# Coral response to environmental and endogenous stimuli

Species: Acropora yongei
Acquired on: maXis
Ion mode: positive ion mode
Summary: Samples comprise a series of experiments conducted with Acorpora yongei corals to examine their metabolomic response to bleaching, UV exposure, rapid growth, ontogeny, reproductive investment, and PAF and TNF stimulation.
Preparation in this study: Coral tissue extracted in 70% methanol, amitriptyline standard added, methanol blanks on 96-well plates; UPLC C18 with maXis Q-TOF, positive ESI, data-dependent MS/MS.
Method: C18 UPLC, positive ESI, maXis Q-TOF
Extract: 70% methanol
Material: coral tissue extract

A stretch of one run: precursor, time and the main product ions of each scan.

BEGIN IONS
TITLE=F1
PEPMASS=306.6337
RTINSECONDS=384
93.0711 25
118.9200 26
121.1014 27
135.1251 34
136.9322 100
154.9408 84
162.9476 23
174.9494 41
192.9572 71
195.9711 40
210.9686 53
211.9607 27
219.0657 21
229.9760 38
240.0996 40
246.9877 22
267.1212 21
305.0102 25
END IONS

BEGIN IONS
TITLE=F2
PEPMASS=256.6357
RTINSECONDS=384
95.0824 15
109.0685 18
118.9226 18
136.9323 100
141.0508 16
149.0459 18
154.9389 15
161.0398 16
161.0903 18
161.9680 15
168.1449 15
172.9500 15
175.9600 21
178.9903 19
182.0922 19
192.9545 28
198.0261 16
231.8995 15
END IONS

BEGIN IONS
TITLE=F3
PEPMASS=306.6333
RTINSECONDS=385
107.0857 16
118.9199 22
119.0853 22
124.9978 36
131.0818 19
136.9301 100
154.9422 46
158.0423 25
167.0430 21
181.0258 20
184.0724 64
192.9581 31
198.9700 17
210.9655 30
228.9811 35
240.0982 64
285.9964 17
287.0323 17
END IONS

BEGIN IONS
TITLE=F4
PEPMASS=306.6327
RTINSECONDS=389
95.0870 17
113.0030 18
136.9297 100
154.9413 57
158.0435 24
165.0369 17
180.9527 16
184.0713 25
192.9562 82
200.0705 16
210.9659 43
221.0822 17
228.9795 23
233.0870 16
249.1845 20
267.1208 20
267.9925 17
283.0176 27
END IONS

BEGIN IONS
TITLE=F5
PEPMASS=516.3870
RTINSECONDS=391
104.1076 75
107.9699 18
122.0626 15
132.1035 59
140.0718 16
181.0223 19
182.1219 17
197.0811 16
202.0601 16
243.9474 17
245.0396 18
276.0605 24
310.0920 18
345.8457 15
379.1619 26
405.0052 17
448.2468 19
516.3889 100
END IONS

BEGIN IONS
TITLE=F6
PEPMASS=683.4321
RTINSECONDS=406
104.0704 13
107.9636 12
184.0687 26
253.1459 12
268.1326 13
301.1420 13
304.9025 12
367.1865 15
371.2166 27
374.2446 10
401.3086 13
448.8196 13
456.7597 11
546.2133 12
617.7283 13
635.7585 12
646.4153 11
683.4303 100
END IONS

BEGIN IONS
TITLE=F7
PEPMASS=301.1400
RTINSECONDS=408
95.0825 25
104.1081 46
112.9885 39
124.9994 26
136.9310 79
139.0355 30
154.9415 38
159.1212 40
162.9421 26
180.9579 40
184.0748 100
185.0800 25
192.9629 52
198.9706 43
210.9660 37
228.9775 42
281.0725 27
296.0543 28
END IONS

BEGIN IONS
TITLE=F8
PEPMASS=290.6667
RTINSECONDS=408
95.0534 33
104.1101 100
105.1125 38
118.9169 34
136.9310 29
149.0314 32
165.0932 33
168.9330 52
168.9822 32
177.0918 26
184.0743 40
192.9584 59
228.9813 27
231.0941 26
237.1752 38
254.0080 36
254.9954 26
276.1331 33
END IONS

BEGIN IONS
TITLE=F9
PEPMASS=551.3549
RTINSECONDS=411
105.1145 17
120.9656 13
126.0501 15
184.0723 100
185.0757 20
187.0806 14
193.0755 12
197.0753 13
208.0012 15
279.2635 15
307.2142 14
341.3110 39
342.3099 20
345.9230 12
461.3218 13
462.4124 14
532.2294 13
551.3521 45
END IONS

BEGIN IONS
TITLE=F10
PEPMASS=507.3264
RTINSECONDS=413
104.1069 11
168.9329 11
210.0728 11
213.0049 10
225.0769 11
233.0889 10
277.1855 11
294.2044 11
365.2212 10
367.3206 15
368.3160 10
371.1631 19
422.8047 14
432.5188 13
446.2932 10
447.2187 12
447.3239 10
507.3288 100
END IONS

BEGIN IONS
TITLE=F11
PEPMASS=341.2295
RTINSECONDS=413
107.0835 6
109.0658 8
109.1018 11
111.0451 17
119.0828 7
125.0587 11
131.0865 9
137.0595 100
138.0613 11
142.0792 6
149.0982 7
151.0766 9
155.0331 6
157.0118 8
161.0952 11
161.1351 9
163.1124 12
231.1747 8
END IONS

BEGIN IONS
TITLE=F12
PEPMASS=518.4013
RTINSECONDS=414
104.1057 36
119.0841 7
132.1023 20
147.1134 10
263.1635 9
267.1657 7
273.8988 9
284.0197 8
326.2423 9
365.2254 7
365.3128 7
373.1483 7
375.4160 6
395.1768 7
420.8937 7
424.8141 6
453.2619 7
518.4022 100
END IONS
